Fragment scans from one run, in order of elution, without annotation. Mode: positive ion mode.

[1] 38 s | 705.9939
644.003 <100>, 706.001 <17>
602.033 <17>, 470.829 <12>
641.028 <11>, 645.016 <9>
582.010 <9>, 340.936 <8>
472.403 <8>, 84.908 <7>
393.865 <7>, 465.257 <7>
628.820 <7>, 400.867 <7>

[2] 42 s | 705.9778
644.012 <100>, 705.982 <58>
645.030 <16>, 601.722 <11>
371.811 <10>, 602.037 <9>
516.510 <9>, 453.993 <7>
604.039 <7>, 287.949 <7>
451.276 <7>, 525.079 <7>
393.974 <6>, 435.976 <6>

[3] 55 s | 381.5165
331.219 <100>, 313.205 <63>
337.182 <61>, 284.865 <59>
359.209 <56>, 323.866 <54>
379.013 <53>, 314.217 <49>
351.377 <49>, 166.986 <46>
339.200 <46>, 359.279 <45>
329.000 <41>, 344.883 <41>

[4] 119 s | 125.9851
84.960 <100>, 84.938 <10>
125.985 <6>

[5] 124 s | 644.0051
644.011 <100>, 641.537 <11>
394.930 <7>, 594.044 <6>
642.502 <6>, 414.820 <6>
475.990 <6>, 624.644 <6>
178.056 <5>, 232.918 <5>
580.850 <5>, 585.424 <5>
576.716 <5>, 339.370 <5>

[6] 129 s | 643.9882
189.960 <100>, 307.384 <94>
603.016 <94>, 360.997 <88>
563.020 <85>, 459.957 <82>
640.961 <82>, 591.334 <71>
599.746 <71>, 577.537 <68>
617.956 <68>, 226.945 <62>
459.853 <62>, 400.264 <59>

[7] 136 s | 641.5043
602.018 <100>, 323.361 <70>
622.050 <58>, 208.940 <47>
520.000 <41>, 431.799 <35>
336.045 <30>, 517.778 <30>
328.753 <29>, 426.993 <29>
622.006 <29>, 468.811 <27>
412.952 <24>

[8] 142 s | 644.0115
644.008 <100>, 641.002 <22>
416.918 <11>, 603.056 <10>
242.872 <8>, 511.917 <8>
198.974 <7>, 294.860 <7>
428.270 <7>, 292.053 <7>
554.749 <7>, 582.015 <6>
448.909 <6>, 497.984 <6>

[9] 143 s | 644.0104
644.010 <100>, 641.013 <31>
602.025 <14>, 239.036 <10>
317.993 <10>, 499.073 <9>
214.934 <8>, 569.990 <8>
443.508 <7>, 182.999 <6>
466.053 <6>, 480.972 <6>
508.070 <6>, 519.967 <6>

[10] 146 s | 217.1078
190.906 <100>, 123.079 <86>
192.995 <75>, 157.971 <64>
166.005 <64>, 175.935 <64>
205.936 <61>, 191.973 <56>
213.004 <50>

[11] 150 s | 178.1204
178.123 <100>, 119.047 <13>
91.053 <10>, 116.001 <9>
131.984 <7>, 155.973 <6>
97.989 <5>

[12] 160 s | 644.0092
644.004 <100>, 641.008 <21>
582.012 <18>, 602.005 <13>
386.962 <12>, 592.047 <10>
536.061 <10>, 539.444 <10>
642.006 <9>, 353.975 <8>
439.783 <8>, 340.870 <7>
507.713 <7>, 622.023 <7>

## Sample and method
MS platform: maXis
Study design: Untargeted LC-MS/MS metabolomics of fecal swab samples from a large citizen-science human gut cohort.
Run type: blank
Study: AmericanGut3K dataset
Repository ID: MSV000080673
